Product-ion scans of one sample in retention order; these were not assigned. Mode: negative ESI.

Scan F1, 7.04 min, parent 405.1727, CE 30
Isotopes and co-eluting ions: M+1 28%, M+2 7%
MINOR, 5 to 20%: [405.171	349.168	217.041	85.939]
MAJOR, 20 to 50%: [100.933	388.164	100.926	117.929	370.153	84.939	101.933	344.173]
DOMINANT, over 50%: [116.928	99.926]

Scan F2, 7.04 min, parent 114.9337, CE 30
TRACE, up to 5%: [97.931	71.014]
MINOR, 5 to 20%: [99.926]
DOMINANT, over 50%: [114.934]

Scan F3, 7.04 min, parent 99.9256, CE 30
TRACE, up to 5%: [83.931]
DOMINANT, over 50%: [99.926]

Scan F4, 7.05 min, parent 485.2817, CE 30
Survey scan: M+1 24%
TRACE, up to 5%: [53.921	100.933	101.933	474.795	100.140	457.320]
DOMINANT, over 50%: [485.281]

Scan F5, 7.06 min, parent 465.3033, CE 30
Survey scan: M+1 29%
MINOR, 5 to 20%: [96.960]
DOMINANT, over 50%: [465.303]

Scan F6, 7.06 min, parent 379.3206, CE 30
TRACE, up to 5%: [275.149	116.071	99.925	334.231	100.934	335.167	317.158	361.146	225.222	84.939]
MINOR, 5 to 20%: [333.312	116.928]
MAJOR, 20 to 50%: [333.228]
DOMINANT, over 50%: [379.320]

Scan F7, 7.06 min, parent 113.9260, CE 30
TRACE, up to 5%: [97.931	44.998	46.002]
DOMINANT, over 50%: [113.926]

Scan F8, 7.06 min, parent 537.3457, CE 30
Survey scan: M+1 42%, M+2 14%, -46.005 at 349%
MINOR, 5 to 20%: [80.965	255.233	490.487	217.090	507.500	129.128	365.229	65.997]
MAJOR, 20 to 50%: [351.252	280.263	281.053	213.096	434.262]
DOMINANT, over 50%: [435.262]

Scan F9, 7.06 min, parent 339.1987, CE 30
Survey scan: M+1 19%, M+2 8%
TRACE, up to 5%: [163.111	121.127	317.786	75.008]
DOMINANT, over 50%: [339.198]

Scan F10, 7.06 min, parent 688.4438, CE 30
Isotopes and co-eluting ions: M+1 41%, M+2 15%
DOMINANT, over 50%: [116.928]

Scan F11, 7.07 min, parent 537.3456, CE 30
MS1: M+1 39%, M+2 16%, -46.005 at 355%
MINOR, 5 to 20%: [351.250	281.052	100.934	217.090	268.151	201.927	354.865	114.985	122.056]
MAJOR, 20 to 50%: [213.095	434.264	80.965	280.264]
DOMINANT, over 50%: [435.262]

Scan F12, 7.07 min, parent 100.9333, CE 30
TRACE, up to 5%: [99.926]
DOMINANT, over 50%: [100.933]

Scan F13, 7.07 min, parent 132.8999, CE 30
MAJOR, 20 to 50%: [132.900	100.933]
DOMINANT, over 50%: [115.920]

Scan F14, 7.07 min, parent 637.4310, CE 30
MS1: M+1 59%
MAJOR, 20 to 50%: [116.928	112.986	354.858	206.869]
DOMINANT, over 50%: [100.934]

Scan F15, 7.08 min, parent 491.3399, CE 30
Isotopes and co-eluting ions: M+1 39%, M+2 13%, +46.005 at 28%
TRACE, up to 5%: [436.262]
MAJOR, 20 to 50%: [434.264]
DOMINANT, over 50%: [435.261]

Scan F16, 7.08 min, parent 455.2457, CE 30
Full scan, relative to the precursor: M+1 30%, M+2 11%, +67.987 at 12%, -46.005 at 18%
DOMINANT, over 50%: [100.933]

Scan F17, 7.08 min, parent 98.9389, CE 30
TRACE, up to 5%: [97.931	98.907]
DOMINANT, over 50%: [98.939]

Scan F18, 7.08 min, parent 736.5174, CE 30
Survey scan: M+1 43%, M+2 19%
TRACE, up to 5%: [379.321	200.859	116.928	355.321	279.230]
DOMINANT, over 50%: [736.516]

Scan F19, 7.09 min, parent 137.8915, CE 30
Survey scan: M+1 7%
TRACE, up to 5%: [78.896	87.052	73.993]
DOMINANT, over 50%: [137.891]

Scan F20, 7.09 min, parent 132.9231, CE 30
MAJOR, 20 to 50%: [132.923	100.933]
DOMINANT, over 50%: [115.920]

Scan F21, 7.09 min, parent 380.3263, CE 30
TRACE, up to 5%: [333.314	116.928	276.152	99.925	117.929	100.933	335.227	336.326	336.168]
MINOR, 5 to 20%: [334.230	335.331	116.071	334.317]
DOMINANT, over 50%: [380.323]

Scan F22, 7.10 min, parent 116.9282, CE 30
TRACE, up to 5%: [99.926]
DOMINANT, over 50%: [116.928]

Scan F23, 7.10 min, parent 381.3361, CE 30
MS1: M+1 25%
MINOR, 5 to 20%: [335.331]
DOMINANT, over 50%: [381.336]

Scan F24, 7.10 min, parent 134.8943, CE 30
TRACE, up to 5%: [134.868	134.922]
DOMINANT, over 50%: [134.894]

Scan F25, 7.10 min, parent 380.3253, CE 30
TRACE, up to 5%: [333.315	116.928	117.929	100.934	276.152	225.221	318.157	336.169	335.225]
MINOR, 5 to 20%: [334.230	335.331	334.317	116.072]
DOMINANT, over 50%: [380.323]

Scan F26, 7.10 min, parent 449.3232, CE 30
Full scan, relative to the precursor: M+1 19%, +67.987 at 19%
TRACE, up to 5%: [382.340]
DOMINANT, over 50%: [381.336]

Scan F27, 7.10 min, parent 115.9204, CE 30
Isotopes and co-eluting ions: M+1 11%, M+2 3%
TRACE, up to 5%: [99.926]
DOMINANT, over 50%: [115.920]

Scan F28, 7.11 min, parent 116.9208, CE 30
DOMINANT, over 50%: [99.926]

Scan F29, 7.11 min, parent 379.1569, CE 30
TRACE, up to 5%: [99.926	225.222	100.933	335.167	239.238]
MINOR, 5 to 20%: [379.158	116.928	275.149]
DOMINANT, over 50%: [333.228	333.314]

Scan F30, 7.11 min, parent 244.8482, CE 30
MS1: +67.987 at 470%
TRACE, up to 5%: [177.343	56.172	142.782	108.698]
MINOR, 5 to 20%: [180.988]
DOMINANT, over 50%: [200.858	99.926]

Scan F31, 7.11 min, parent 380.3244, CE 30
TRACE, up to 5%: [116.071	333.315	116.928	100.933	117.928	99.926	333.230	276.153	362.148	335.226]
MINOR, 5 to 20%: [334.230	335.331	334.317]
DOMINANT, over 50%: [380.323]

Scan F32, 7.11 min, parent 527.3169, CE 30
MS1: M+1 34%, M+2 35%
TRACE, up to 5%: [433.331]
MINOR, 5 to 20%: [100.934	134.895]
MAJOR, 20 to 50%: [437.651]
DOMINANT, over 50%: [433.263]

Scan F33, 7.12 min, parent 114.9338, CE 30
TRACE, up to 5%: [97.931	41.998	43.945	47.003]
MINOR, 5 to 20%: [99.926]
DOMINANT, over 50%: [114.934]

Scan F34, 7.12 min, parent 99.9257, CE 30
TRACE, up to 5%: [83.931]
DOMINANT, over 50%: [99.926]

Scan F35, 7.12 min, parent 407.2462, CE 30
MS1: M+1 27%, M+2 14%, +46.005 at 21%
TRACE, up to 5%: [350.169]
MAJOR, 20 to 50%: [391.215]
DOMINANT, over 50%: [349.168]

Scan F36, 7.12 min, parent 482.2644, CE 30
TRACE, up to 5%: [102.932]
MAJOR, 20 to 50%: [101.934]
DOMINANT, over 50%: [100.933]

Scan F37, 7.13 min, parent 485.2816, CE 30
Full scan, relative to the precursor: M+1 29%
TRACE, up to 5%: [100.933	53.921	101.933	102.932]
DOMINANT, over 50%: [485.281]

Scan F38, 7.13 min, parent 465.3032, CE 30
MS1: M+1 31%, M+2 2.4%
MINOR, 5 to 20%: [96.960]
DOMINANT, over 50%: [465.303]

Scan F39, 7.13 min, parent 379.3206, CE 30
TRACE, up to 5%: [99.926	275.151	100.933	334.231	84.938	361.146	335.169	225.222	317.156	343.139]
MINOR, 5 to 20%: [333.314	116.928]
MAJOR, 20 to 50%: [333.228]
DOMINANT, over 50%: [379.320]

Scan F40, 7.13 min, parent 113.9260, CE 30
TRACE, up to 5%: [97.931	44.998	46.001	41.998	68.995	44.014	67.942]
DOMINANT, over 50%: [113.926]

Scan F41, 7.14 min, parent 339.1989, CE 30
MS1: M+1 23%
TRACE, up to 5%: [163.112	146.990	334.023	61.912]
DOMINANT, over 50%: [339.198]

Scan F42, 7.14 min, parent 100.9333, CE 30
TRACE, up to 5%: [99.926]
DOMINANT, over 50%: [100.933]

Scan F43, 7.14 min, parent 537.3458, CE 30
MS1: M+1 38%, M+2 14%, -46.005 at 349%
TRACE, up to 5%: [237.221	276.006	63.896]
MINOR, 5 to 20%: [100.933	280.263	144.923	434.261]
DOMINANT, over 50%: [433.261]

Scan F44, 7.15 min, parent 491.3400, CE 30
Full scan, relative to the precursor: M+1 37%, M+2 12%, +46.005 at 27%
TRACE, up to 5%: [434.264]
DOMINANT, over 50%: [433.261]

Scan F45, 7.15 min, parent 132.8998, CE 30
TRACE, up to 5%: [116.920]
MAJOR, 20 to 50%: [132.900	100.933]
DOMINANT, over 50%: [115.920]

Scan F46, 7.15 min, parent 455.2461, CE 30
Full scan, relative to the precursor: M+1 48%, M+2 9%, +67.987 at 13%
DOMINANT, over 50%: [100.933]

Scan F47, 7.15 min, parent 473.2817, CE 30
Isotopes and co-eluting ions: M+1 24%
TRACE, up to 5%: [120.899	155.977	114.066]
MINOR, 5 to 20%: [429.335]
DOMINANT, over 50%: [473.281]

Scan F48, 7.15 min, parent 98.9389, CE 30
TRACE, up to 5%: [97.931	98.907]
DOMINANT, over 50%: [98.939]

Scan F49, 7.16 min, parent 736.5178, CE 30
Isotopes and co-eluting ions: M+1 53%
TRACE, up to 5%: [81.837	116.929	279.232]
DOMINANT, over 50%: [736.517]

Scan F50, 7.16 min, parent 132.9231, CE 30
MAJOR, 20 to 50%: [132.923	100.933]
DOMINANT, over 50%: [115.920]

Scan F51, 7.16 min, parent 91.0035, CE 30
DOMINANT, over 50%: [44.998]

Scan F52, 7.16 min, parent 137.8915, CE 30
TRACE, up to 5%: [135.037	44.948]
DOMINANT, over 50%: [137.891]

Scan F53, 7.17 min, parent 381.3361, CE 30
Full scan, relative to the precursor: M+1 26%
MINOR, 5 to 20%: [335.331]
DOMINANT, over 50%: [381.336]

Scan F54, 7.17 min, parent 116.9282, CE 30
TRACE, up to 5%: [99.926]
DOMINANT, over 50%: [116.928]

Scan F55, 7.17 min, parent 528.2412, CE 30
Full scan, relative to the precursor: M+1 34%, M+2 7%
TRACE, up to 5%: [492.220	376.195]
MINOR, 5 to 20%: [466.242	118.066	510.228	482.235	433.259	434.265	116.928	163.040]
MAJOR, 20 to 50%: [404.188	528.241	246.970]
DOMINANT, over 50%: [100.933]

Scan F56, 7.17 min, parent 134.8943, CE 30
TRACE, up to 5%: [134.867	134.921	134.916]
DOMINANT, over 50%: [134.894]

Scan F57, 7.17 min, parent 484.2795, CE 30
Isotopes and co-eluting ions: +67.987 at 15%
MINOR, 5 to 20%: [484.274	102.932	256.236]
MAJOR, 20 to 50%: [101.934]
DOMINANT, over 50%: [100.933]

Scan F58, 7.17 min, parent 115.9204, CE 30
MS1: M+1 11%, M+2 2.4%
TRACE, up to 5%: [99.926]
DOMINANT, over 50%: [115.920]

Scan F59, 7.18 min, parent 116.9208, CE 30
DOMINANT, over 50%: [99.926]

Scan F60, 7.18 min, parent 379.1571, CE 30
TRACE, up to 5%: [361.145	84.939	317.156	238.835	333.176	335.167]
MINOR, 5 to 20%: [275.150	99.926	100.934]
MAJOR, 20 to 50%: [333.313	379.158	116.928]
DOMINANT, over 50%: [333.228]

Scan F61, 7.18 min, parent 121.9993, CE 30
TRACE, up to 5%: [61.988]
DOMINANT, over 50%: [41.998	121.999]

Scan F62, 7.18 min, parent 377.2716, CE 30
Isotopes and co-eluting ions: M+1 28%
DOMINANT, over 50%: [61.906	51.989	140.822	79.907]

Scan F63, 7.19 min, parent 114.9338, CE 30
TRACE, up to 5%: [97.931	41.998	47.002	71.013	81.941	78.939	55.918]
MINOR, 5 to 20%: [99.926]
DOMINANT, over 50%: [114.934]

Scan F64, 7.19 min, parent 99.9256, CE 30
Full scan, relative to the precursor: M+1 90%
TRACE, up to 5%: [83.931]
DOMINANT, over 50%: [99.926]

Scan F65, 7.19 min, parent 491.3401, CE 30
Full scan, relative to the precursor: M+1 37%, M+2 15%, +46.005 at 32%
TRACE, up to 5%: [436.263]
MINOR, 5 to 20%: [434.263]
DOMINANT, over 50%: [435.261]

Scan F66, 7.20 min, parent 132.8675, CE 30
MINOR, 5 to 20%: [132.868]
MAJOR, 20 to 50%: [100.933]
DOMINANT, over 50%: [115.920]

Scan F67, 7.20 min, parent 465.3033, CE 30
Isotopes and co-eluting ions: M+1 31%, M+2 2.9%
MINOR, 5 to 20%: [96.960]
DOMINANT, over 50%: [465.303]

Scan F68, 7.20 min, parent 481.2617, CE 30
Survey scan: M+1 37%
TRACE, up to 5%: [409.311	98.939]
MINOR, 5 to 20%: [284.267]
DOMINANT, over 50%: [100.933]

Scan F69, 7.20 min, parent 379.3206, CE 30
TRACE, up to 5%: [275.150	99.926	100.933	334.230	361.145	84.938	333.176	317.155	335.168]
MINOR, 5 to 20%: [333.312	116.928]
MAJOR, 20 to 50%: [333.228]
DOMINANT, over 50%: [379.320]

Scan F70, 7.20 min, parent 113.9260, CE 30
TRACE, up to 5%: [44.998	97.931	46.001	59.083]
DOMINANT, over 50%: [113.926]

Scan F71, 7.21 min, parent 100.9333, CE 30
TRACE, up to 5%: [99.926]
DOMINANT, over 50%: [100.933]

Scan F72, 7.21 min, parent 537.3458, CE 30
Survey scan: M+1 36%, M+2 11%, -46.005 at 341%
MINOR, 5 to 20%: [144.923	280.262	237.221	434.261	110.003	445.025	486.308]
MAJOR, 20 to 50%: [100.934]
DOMINANT, over 50%: [433.262]

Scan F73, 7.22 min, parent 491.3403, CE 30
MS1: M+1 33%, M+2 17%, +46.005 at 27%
TRACE, up to 5%: [96.960]
MAJOR, 20 to 50%: [434.264]
DOMINANT, over 50%: [435.262]

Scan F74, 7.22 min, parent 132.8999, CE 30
TRACE, up to 5%: [116.920]
MAJOR, 20 to 50%: [132.900	100.933]
DOMINANT, over 50%: [115.920]

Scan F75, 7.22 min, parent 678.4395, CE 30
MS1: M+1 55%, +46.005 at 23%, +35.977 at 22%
TRACE, up to 5%: [100.933	78.959]
MINOR, 5 to 20%: [140.011]
DOMINANT, over 50%: [116.928]

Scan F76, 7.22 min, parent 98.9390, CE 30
TRACE, up to 5%: [98.908	97.931]
DOMINANT, over 50%: [98.939]

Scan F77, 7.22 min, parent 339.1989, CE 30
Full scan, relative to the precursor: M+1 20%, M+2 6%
TRACE, up to 5%: [163.112	227.314	280.418	52.293]
DOMINANT, over 50%: [339.198]

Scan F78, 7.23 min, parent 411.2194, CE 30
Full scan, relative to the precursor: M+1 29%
TRACE, up to 5%: [349.220	365.377	99.926	152.995	83.068	86.004	53.929]
MINOR, 5 to 20%: [367.229	84.939	100.933]
MAJOR, 20 to 50%: [116.928]
DOMINANT, over 50%: [411.220]

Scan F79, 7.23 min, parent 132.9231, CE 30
TRACE, up to 5%: [116.920]
MAJOR, 20 to 50%: [132.923	100.933]
DOMINANT, over 50%: [115.920]

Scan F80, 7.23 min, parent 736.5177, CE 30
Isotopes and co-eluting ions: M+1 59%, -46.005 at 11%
TRACE, up to 5%: [81.837	116.928	277.217]
DOMINANT, over 50%: [736.517]

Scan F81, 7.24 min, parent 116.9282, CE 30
TRACE, up to 5%: [99.926]
DOMINANT, over 50%: [116.928]

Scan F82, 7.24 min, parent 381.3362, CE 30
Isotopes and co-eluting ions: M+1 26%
MINOR, 5 to 20%: [335.331]
DOMINANT, over 50%: [381.336]

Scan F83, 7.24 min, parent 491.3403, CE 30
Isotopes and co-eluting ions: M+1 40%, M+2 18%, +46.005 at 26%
TRACE, up to 5%: [100.934	436.263]
MINOR, 5 to 20%: [434.264	96.960]
DOMINANT, over 50%: [435.261]

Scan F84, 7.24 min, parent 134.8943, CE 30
TRACE, up to 5%: [134.867	134.922]
DOMINANT, over 50%: [134.894]

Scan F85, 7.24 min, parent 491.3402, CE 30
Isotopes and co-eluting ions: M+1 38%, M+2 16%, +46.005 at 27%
TRACE, up to 5%: [100.934	96.960	436.264]
MAJOR, 20 to 50%: [434.263]
DOMINANT, over 50%: [435.261]

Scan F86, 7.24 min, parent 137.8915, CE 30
TRACE, up to 5%: [93.034	59.020]
DOMINANT, over 50%: [137.891]

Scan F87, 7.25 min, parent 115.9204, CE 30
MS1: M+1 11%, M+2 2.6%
TRACE, up to 5%: [99.926]
DOMINANT, over 50%: [115.920]

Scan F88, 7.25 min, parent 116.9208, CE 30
DOMINANT, over 50%: [99.926]

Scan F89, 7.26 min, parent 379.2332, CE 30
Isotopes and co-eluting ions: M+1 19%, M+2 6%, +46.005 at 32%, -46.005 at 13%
TRACE, up to 5%: [140.965]
MINOR, 5 to 20%: [100.933	99.926	335.166	84.939	361.144	317.158]
MAJOR, 20 to 50%: [116.928	333.311]
DOMINANT, over 50%: [333.229]

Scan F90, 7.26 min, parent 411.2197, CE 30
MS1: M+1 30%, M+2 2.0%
MINOR, 5 to 20%: [411.220	84.939	350.222	365.377	101.933	394.207	99.925	263.326]
MAJOR, 20 to 50%: [117.928	100.933]
DOMINANT, over 50%: [116.928	368.231]

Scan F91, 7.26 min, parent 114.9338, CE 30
TRACE, up to 5%: [97.931	71.014	41.998]
MINOR, 5 to 20%: [99.926]
DOMINANT, over 50%: [114.934]

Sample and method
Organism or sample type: Mus musculus
Mass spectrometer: Thermo Orbitrap Exploris 120
Study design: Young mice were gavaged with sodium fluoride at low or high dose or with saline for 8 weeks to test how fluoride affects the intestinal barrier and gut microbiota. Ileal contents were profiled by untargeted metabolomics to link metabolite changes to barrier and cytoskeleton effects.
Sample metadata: dose: 12 mg/kg; treatment: sodium fluoride (gavage); extract: 80% methanol-water; time: 8 weeks; material: ileal contents; strain: C57BL/6J
Dataset: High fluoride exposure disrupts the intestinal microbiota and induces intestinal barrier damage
